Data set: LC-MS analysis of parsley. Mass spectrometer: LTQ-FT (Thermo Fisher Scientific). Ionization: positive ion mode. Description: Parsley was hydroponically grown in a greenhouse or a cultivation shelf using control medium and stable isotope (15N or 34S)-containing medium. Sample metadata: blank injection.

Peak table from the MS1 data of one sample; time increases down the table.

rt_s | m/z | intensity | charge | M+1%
666 | 552.8733 | 5.2e3 | - | -
676 | 614.3316 | 6.7e3 | - | -
678 | 391.2839 | 5.6e3 | - | -
681 | 614.3205 | 4.2e3 | - | -
688 | 552.9146 | 6.8e3 | - | -
688 | 614.3419 | 6.3e3 | - | -
688 | 691.1390 | 6.1e3 | - | -
690 | 502.6507 | 4.4e3 | - | -
699 | 691.1266 | 5.7e3 | - | -
699 | 552.9061 | 4.7e3 | - | -
704 | 614.3487 | 7.5e3 | - | -
709 | 552.8919 | 6.6e3 | - | -
714 | 614.3232 | 7.9e3 | - | -
714 | 691.1143 | 6.2e3 | - | -
714 | 502.6315 | 4.8e3 | - | -
718 | 324.2067 | 1.4e4 | - | -
718 | 614.3357 | 7.2e3 | - | -
718 | 552.8980 | 6.8e3 | - | -
718 | 502.6410 | 4.2e3 | - | -
726 | 614.3254 | 5.2e3 | - | -
728 | 691.1024 | 5.6e3 | - | -
733 | 614.3115 | 4.9e3 | - | -
735 | 691.0907 | 4.9e3 | - | -
735 | 552.8785 | 4.5e3 | - | -
738 | 614.3032 | 5.3e3 | - | -
738 | 502.6225 | 3.9e3 | - | -
740 | 614.3307 | 6.6e3 | - | -
747 | 614.3398 | 6.6e3 | - | -
747 | 552.9124 | 6.1e3 | - | -
747 | 502.6470 | 3.9e3 | - | -
752 | 691.1371 | 6.1e3 | - | -
752 | 502.6540 | 4.0e3 | - | -
756 | 614.3600 | 5.1e3 | - | -
756 | 552.9256 | 4.2e3 | - | -
768 | 691.1281 | 6.8e3 | - | -
773 | 614.3254 | 5.6e3 | - | -
775 | 614.3159 | 7.6e3 | - | -
775 | 691.0992 | 7.0e3 | - | -
775 | 552.8878 | 6.4e3 | - | -
775 | 502.6272 | 4.0e3 | - | -
783 | 552.9071 | 7.2e3 | - | -
783 | 502.6463 | 4.2e3 | - | -
787 | 614.3546 | 6.0e3 | - | -
787 | 552.9204 | 5.3e3 | - | -
787 | 691.1460 | 5.3e3 | - | -
790 | 614.3635 | 6.9e3 | - | -
790 | 552.9288 | 6.1e3 | - | -
797 | 614.3736 | 6.5e3 | - | -
797 | 552.9385 | 6.1e3 | - | -
802 | 614.3453 | 6.6e3 | - | -
802 | 691.1356 | 5.5e3 | - | -
818 | 614.3175 | 6.9e3 | - | -
818 | 691.1053 | 6.2e3 | - | -
818 | 552.8877 | 5.8e3 | - | -
823 | 274.0064 | 4.8e3 | - | -
823 | 232.9800 | 4.7e3 | - | -
823 | 227.9827 | 4.0e3 | - | -
825 | 202.1793 | 5.3e3 | - | -
825 | 789.8297 | 3.9e3 | - | -
828 | 614.3281 | 1.1e4 | - | -
828 | 691.1147 | 9.2e3 | - | -
828 | 552.8969 | 8.9e3 | - | -
828 | 502.6347 | 6.2e3 | - | -
828 | 789.8451 | 5.0e3 | - | -
828 | 1382.1829 | 4.6e3 | - | -
828 | 1105.7620 | 4.3e3 | - | -
830 | 214.0034 | 9.6e3 | - | -
830 | 214.0025 | 9.2e3 | - | -
832 | 614.3082 | 8.4e3 | - | -
832 | 552.8801 | 6.8e3 | - | -
832 | 502.6191 | 4.7e3 | - | -
834 | 436.3418 | 7.0e3 | 1 | 33
836 | 614.3430 | 7.8e3 | - | -
836 | 552.9105 | 7.0e3 | - | -
841 | 198.1849 | 4.0e3 | - | -
843 | 789.8612 | 4.2e3 | - | -
850 | 214.0035 | 5.8e3 | - | -
853 | 324.2068 | 1.4e4 | 1 | 22
857 | 614.3066 | 7.2e3 | - | -
857 | 552.8786 | 6.3e3 | - | -
857 | 691.0908 | 5.8e3 | - | -
857 | 502.6160 | 4.7e3 | - | -
862 | 502.6353 | 4.9e3 | - | -
864 | 614.3298 | 8.2e3 | - | -
864 | 552.8983 | 7.1e3 | - | -
864 | 691.1207 | 6.9e3 | - | -
878 | 614.3137 | 8.3e3 | - | -
878 | 552.8841 | 7.3e3 | - | -
878 | 691.0992 | 7.0e3 | - | -
878 | 502.6225 | 5.1e3 | - | -
885 | 614.3594 | 7.2e3 | - | -
885 | 552.9228 | 6.6e3 | - | -
885 | 691.1499 | 6.0e3 | - | -
885 | 502.6601 | 4.5e3 | - | -
890 | 614.3512 | 5.6e3 | - | -
893 | 614.3422 | 8.0e3 | - | -
893 | 552.9099 | 6.9e3 | - | -
895 | 391.2839 | 7.4e3 | - | -
895 | 691.1313 | 6.7e3 | - | -
895 | 789.8617 | 4.1e3 | - | -
902 | 552.8884 | 6.5e3 | - | -
902 | 691.1094 | 6.0e3 | - | -
907 | 691.1206 | 5.9e3 | - | -
912 | 614.3201 | 6.7e3 | - | -
912 | 502.6258 | 4.4e3 | - | -
916 | 502.6362 | 4.0e3 | - | -
921 | 552.8796 | 5.3e3 | - | -
921 | 691.0945 | 5.3e3 | - | -
928 | 614.3356 | 7.0e3 | - | -
931 | 614.3443 | 5.6e3 | - | -
933 | 552.9153 | 5.0e3 | - | -
940 | 552.8865 | 6.7e3 | - | -
940 | 502.6267 | 4.5e3 | - | -
946 | 614.3228 | 7.2e3 | - | -
950 | 691.0766 | 5.5e3 | - | -
953 | 614.3077 | 7.2e3 | - | -
960 | 552.8781 | 6.3e3 | - | -
960 | 691.0931 | 5.8e3 | - | -
967 | 502.6197 | 4.1e3 | - | -
970 | 614.3170 | 6.4e3 | - | -
977 | 552.8982 | 5.7e3 | - | -
979 | 614.3342 | 6.4e3 | - | -
979 | 691.1235 | 5.7e3 | - | -
981 | 614.3418 | 4.1e3 | - | -
986 | 552.9057 | 5.1e3 | - | -
993 | 552.9122 | 6.0e3 | - | -
998 | 614.3249 | 6.1e3 | - | -
1006 | 552.9082 | 5.4e3 | - | -
1006 | 502.6487 | 4.0e3 | - | -
1010 | 691.1346 | 5.6e3 | - | -
1017 | 614.3215 | 6.8e3 | - | -
1017 | 552.8903 | 6.1e3 | - | -
1017 | 691.1061 | 5.7e3 | - | -
1027 | 614.3123 | 6.3e3 | - | -
1034 | 614.3044 | 5.5e3 | - | -
1034 | 552.8752 | 5.0e3 | - | -
1041 | 552.8982 | 6.1e3 | - | -
1041 | 691.1217 | 5.1e3 | - | -
1046 | 614.3326 | 6.2e3 | - | -
1049 | 552.8858 | 4.9e3 | - | -
1049 | 691.0965 | 4.6e3 | - | -
1061 | 614.3063 | 4.9e3 | - | -
1068 | 614.3156 | 7.0e3 | - | -
1075 | 691.1101 | 6.9e3 | - | -
1075 | 552.8782 | 5.8e3 | - | -
1075 | 502.6218 | 4.0e3 | - | -
1085 | 552.8679 | 4.0e3 | - | -
1087 | 614.2950 | 4.7e3 | - | -
1106 | 614.3025 | 6.5e3 | - | -
1114 | 552.9113 | 5.5e3 | - | -
1118 | 614.3145 | 7.0e3 | - | -
1118 | 552.8852 | 6.1e3 | - | -
1138 | 552.8922 | 5.3e3 | - | -
1147 | 614.3273 | 6.7e3 | - | -
1147 | 552.9008 | 5.6e3 | - | -
1155 | 614.3358 | 6.4e3 | - | -
1155 | 552.9043 | 5.3e3 | - | -
1157 | 691.1229 | 5.8e3 | - | -
1164 | 552.8816 | 5.4e3 | - | -
1167 | 691.0962 | 5.3e3 | - | -
1167 | 552.8902 | 4.6e3 | - | -
1169 | 614.3094 | 4.6e3 | - | -
1179 | 614.3468 | 3.9e3 | - | -
1188 | 552.8997 | 4.8e3 | - | -
1195 | 614.3118 | 5.7e3 | - | -
1198 | 614.3235 | 6.8e3 | - | -
1198 | 552.8916 | 6.4e3 | - | -
1198 | 502.6315 | 4.4e3 | - | -
1200 | 324.2068 | 1.5e4 | - | -
1200 | 691.0988 | 5.1e3 | - | -
1203 | 614.2973 | 6.9e3 | - | -
1203 | 691.0816 | 5.4e3 | - | -
1207 | 552.8751 | 4.8e3 | - | -
1215 | 436.3417 | 5.3e3 | 1 | 30
1217 | 614.3530 | 6.4e3 | - | -
1217 | 552.9189 | 5.6e3 | - | -
1224 | 325.2100 | 3.9e3 | - | -
1226 | 614.3314 | 6.3e3 | - | -
1226 | 691.1221 | 5.1e3 | - | -
1231 | 552.8882 | 6.4e3 | - | -
1234 | 614.3225 | 7.3e3 | - | -
1234 | 552.8943 | 6.2e3 | - | -
1234 | 691.1094 | 5.7e3 | - | -
1234 | 502.6343 | 4.4e3 | - | -
1246 | 552.8992 | 4.7e3 | - | -
1250 | 614.3488 | 5.4e3 | - | -
1250 | 552.9157 | 4.5e3 | - | -
1253 | 232.9800 | 4.4e3 | - | -
1257 | 552.8739 | 5.2e3 | - | -
1262 | 614.3148 | 6.8e3 | - | -
1262 | 552.8815 | 6.3e3 | - | -
1262 | 274.0065 | 4.2e3 | - | -
1262 | 502.6233 | 4.2e3 | - | -
1274 | 691.0996 | 5.9e3 | - | -
1274 | 502.6220 | 4.0e3 | - | -
1279 | 614.2939 | 5.4e3 | - | -
1281 | 691.0814 | 5.6e3 | - | -
1281 | 502.6094 | 4.0e3 | - | -
1284 | 232.9800 | 4.6e3 | - | -
1301 | 691.1117 | 5.1e3 | - | -
1303 | 614.3230 | 6.0e3 | - | -
1308 | 552.8799 | 5.2e3 | - | -
1310 | 552.8905 | 5.4e3 | - | -
1325 | 614.2994 | 5.7e3 | - | -
1327 | 552.8682 | 4.5e3 | - | -
1334 | 614.3384 | 6.9e3 | - | -
1337 | 614.3505 | 6.7e3 | - | -
1344 | 614.3611 | 6.2e3 | - | -
1353 | 691.1364 | 5.1e3 | - | -
1356 | 552.9248 | 5.1e3 | - | -
1358 | 232.9800 | 4.4e3 | - | -
1360 | 552.9070 | 5.2e3 | - | -
1368 | 614.3167 | 6.0e3 | - | -
1368 | 552.8914 | 5.1e3 | - | -
1368 | 691.1072 | 4.9e3 | - | -
1376 | 691.1189 | 4.9e3 | - | -
1380 | 614.3403 | 5.8e3 | - | -
1383 | 274.0065 | 4.6e3 | - | -
1385 | 232.9799 | 5.4e3 | - | -
1390 | 691.1400 | 5.3e3 | - | -
1400 | 691.1053 | 4.2e3 | - | -
1402 | 614.3076 | 6.0e3 | - | -
1402 | 691.0938 | 5.0e3 | - | -
1404 | 232.9799 | 4.9e3 | - | -
1407 | 614.3253 | 6.4e3 | - | -
1414 | 274.0064 | 6.1e3 | - | -
1414 | 232.9796 | 4.9e3 | - | -
1424 | 552.8913 | 5.5e3 | - | -
1428 | 274.0064 | 6.5e3 | - | -
1433 | 552.9079 | 5.4e3 | - | -
1438 | 614.3107 | 6.5e3 | - | -
1447 | 691.1220 | 5.4e3 | - | -
1457 | 614.3046 | 5.6e3 | - | -
1457 | 552.8768 | 5.0e3 | - | -
1457 | 691.0890 | 4.6e3 | - | -
1466 | 614.3241 | 6.0e3 | - | -
1466 | 691.1121 | 5.2e3 | - | -
1469 | 324.2067 | 1.3e4 | 1 | 20
1476 | 274.0065 | 7.6e3 | 1 | 9
1476 | 232.9800 | 5.5e3 | - | -
1481 | 552.9184 | 4.6e3 | - | -
1486 | 614.3141 | 6.4e3 | - | -
1486 | 552.8858 | 5.4e3 | - | -
1488 | 691.1006 | 5.4e3 | - | -
1495 | 614.3490 | 6.2e3 | - | -
1495 | 552.9127 | 5.8e3 | - | -
1495 | 691.1389 | 5.0e3 | - | -
1495 | 502.6506 | 4.0e3 | - | -
1498 | 274.0065 | 8.1e3 | 1 | 9
1498 | 232.9798 | 6.2e3 | - | -
1500 | 691.1228 | 4.9e3 | - | -
1505 | 691.1040 | 5.5e3 | - | -
1507 | 552.8825 | 5.5e3 | - | -
1507 | 502.6252 | 4.1e3 | - | -
1512 | 232.9799 | 5.4e3 | - | -
1514 | 552.9085 | 4.9e3 | - | -
1521 | 691.1134 | 6.0e3 | - | -
1521 | 552.8975 | 5.6e3 | - | -
1524 | 614.3243 | 6.8e3 | - | -
1524 | 552.8913 | 6.2e3 | - | -
1528 | 614.3148 | 6.2e3 | - | -
1533 | 274.0065 | 9.4e3 | - | -
1540 | 614.3367 | 5.9e3 | - | -
1540 | 552.9050 | 5.0e3 | - | -
1540 | 691.1258 | 4.9e3 | - | -
1550 | 614.3550 | 6.0e3 | - | -
1550 | 552.9214 | 5.4e3 | - | -
1550 | 691.1469 | 5.1e3 | - | -
1557 | 552.8886 | 5.6e3 | - | -
1557 | 614.3157 | 5.1e3 | - | -
1557 | 691.1048 | 5.0e3 | - | -
1557 | 502.6257 | 4.0e3 | - | -
1564 | 614.3309 | 6.8e3 | - | -
1564 | 552.8972 | 5.9e3 | - | -
1564 | 691.1170 | 5.3e3 | - | -
1571 | 232.9800 | 6.6e3 | - | -
1581 | 614.3476 | 6.5e3 | - | -
1586 | 436.3417 | 4.3e3 | - | -
1590 | 614.3243 | 6.0e3 | - | -
1593 | 614.3128 | 5.3e3 | - | -
1593 | 691.1010 | 4.7e3 | - | -
1607 | 614.3466 | 5.6e3 | - | -
1607 | 552.9133 | 4.6e3 | - | -
1607 | 691.1377 | 4.6e3 | - | -
1616 | 614.3354 | 6.8e3 | - | -
1616 | 552.9040 | 5.7e3 | - | -
1616 | 691.1245 | 5.6e3 | - | -
1616 | 232.9800 | 4.3e3 | - | -
1624 | 614.3242 | 6.6e3 | - | -
1624 | 691.1110 | 5.7e3 | - | -
1624 | 502.6350 | 3.9e3 | - | -
1626 | 232.9799 | 5.5e3 | - | -
1640 | 274.0065 | 8.8e3 | - | -
1643 | 552.8711 | 4.7e3 | - | -
1650 | 614.3285 | 4.1e3 | - | -
1652 | 614.2845 | 5.8e3 | - | -
1652 | 552.8602 | 5.2e3 | - | -
1662 | 614.3109 | 6.2e3 | - | -
1662 | 691.1083 | 5.6e3 | - | -
1666 | 552.8888 | 5.7e3 | - | -
1671 | 614.3191 | 6.3e3 | - | -
1681 | 614.2995 | 6.1e3 | - | -
1681 | 552.8728 | 5.4e3 | - | -
1681 | 691.0829 | 5.2e3 | - | -
1681 | 502.6119 | 3.9e3 | - | -
1688 | 614.3086 | 6.7e3 | - | -
1688 | 691.0942 | 5.7e3 | - | -
1688 | 552.8808 | 5.6e3 | - | -
1692 | 614.3374 | 5.8e3 | - | -
1695 | 552.9018 | 5.6e3 | - | -
1702 | 614.3228 | 6.5e3 | - | -
1702 | 552.8922 | 4.6e3 | - | -
1709 | 614.3121 | 6.2e3 | - | -
1709 | 552.8822 | 5.4e3 | - | -
1709 | 691.0990 | 5.1e3 | - | -
1728 | 614.3390 | 5.4e3 | - | -
1728 | 552.9064 | 4.6e3 | - | -
1728 | 691.1297 | 4.6e3 | - | -
1735 | 614.3295 | 6.0e3 | - | -
1735 | 691.1188 | 5.4e3 | - | -
1740 | 614.3072 | 6.4e3 | - | -
1740 | 552.8791 | 5.7e3 | - | -
1740 | 691.0923 | 5.5e3 | - | -
1752 | 614.3172 | 6.7e3 | - | -
1752 | 552.8872 | 6.0e3 | - | -
1752 | 691.1033 | 5.6e3 | - | -
1752 | 502.6295 | 4.4e3 | - | -
1757 | 691.1259 | 5.0e3 | - | -
1757 | 552.9024 | 5.0e3 | - | -
1759 | 436.3418 | 5.8e3 | - | -
1762 | 199.9874 | 4.0e3 | - | -
1766 | 614.3277 | 6.6e3 | - | -
1771 | 691.1162 | 5.7e3 | - | -
1783 | 614.3526 | 4.8e3 | - | -
1783 | 552.9190 | 4.5e3 | - | -
1783 | 691.1448 | 4.2e3 | - | -
1788 | 614.3381 | 6.5e3 | - | -
1788 | 552.9085 | 5.6e3 | - | -
1788 | 691.1323 | 5.5e3 | - | -
1788 | 227.9827 | 4.4e3 | - | -
1793 | 614.2960 | 4.6e3 | - | -
1793 | 552.8697 | 4.0e3 | - | -
1796 | 227.9823 | 4.1e3 | - | -
1798 | 614.3147 | 6.5e3 | - | -
1798 | 552.8852 | 5.5e3 | - | -
1798 | 691.1012 | 5.4e3 | - | -
1805 | 227.9827 | 5.2e3 | - | -
1810 | 614.3417 | 6.1e3 | - | -
1812 | 614.3332 | 5.3e3 | - | -
1817 | 614.3222 | 6.7e3 | - | -
1820 | 691.1079 | 5.7e3 | - | -
1820 | 502.6268 | 4.0e3 | - | -
1827 | 614.3458 | 5.1e3 | - | -
1827 | 274.0064 | 4.3e3 | - | -
1829 | 227.9827 | 3.9e3 | - | -
1836 | 227.9826 | 4.9e3 | - | -
1836 | 614.3641 | 4.6e3 | - | -
1836 | 552.9290 | 4.1e3 | - | -
1839 | 614.3574 | 7.0e3 | - | -
1839 | 552.9231 | 6.1e3 | - | -
1839 | 691.1496 | 5.7e3 | - | -
1848 | 614.3457 | 6.3e3 | - | -
1848 | 691.1353 | 5.7e3 | - | -
1848 | 552.9129 | 5.2e3 | - | -
1860 | 614.3110 | 4.6e3 | - | -
1862 | 614.3227 | 6.6e3 | - | -
1865 | 614.3286 | 6.7e3 | - | -
1865 | 552.8973 | 5.9e3 | - | -
1867 | 691.1223 | 5.3e3 | - | -
1874 | 614.3452 | 6.0e3 | - | -
1879 | 552.9177 | 5.4e3 | - | -
1893 | 552.9089 | 6.3e3 | - | -
1893 | 502.6449 | 4.4e3 | - | -
1901 | 614.3537 | 5.8e3 | - | -
1901 | 199.9878 | 4.8e3 | - | -
1905 | 552.8918 | 4.9e3 | - | -
1905 | 691.1124 | 4.5e3 | - | -
1915 | 614.3370 | 6.9e3 | - | -
1915 | 552.9031 | 6.4e3 | - | -
1915 | 691.1247 | 6.1e3 | - | -
1915 | 502.6387 | 4.3e3 | - | -
1919 | 614.3165 | 5.9e3 | - | -
1919 | 552.8882 | 5.6e3 | - | -
1927 | 614.3290 | 6.3e3 | - | -
1927 | 552.8989 | 5.5e3 | - | -
1931 | 614.3490 | 5.4e3 | - | -
1934 | 552.9155 | 4.6e3 | - | -
1941 | 691.1059 | 6.0e3 | - | -
1941 | 227.9827 | 4.8e3 | - | -
1943 | 324.2067 | 1.3e4 | - | -
1943 | 614.3180 | 7.1e3 | - | -
1948 | 552.8885 | 6.7e3 | - | -
1948 | 502.6278 | 4.4e3 | - | -
1955 | 614.3364 | 6.9e3 | - | -
1962 | 614.3482 | 6.5e3 | - | -
1962 | 552.9129 | 5.8e3 | - | -
1962 | 691.1401 | 5.1e3 | - | -
1972 | 614.3575 | 5.0e3 | - | -
1972 | 552.9226 | 4.4e3 | - | -
1979 | 227.9825 | 4.1e3 | - | -
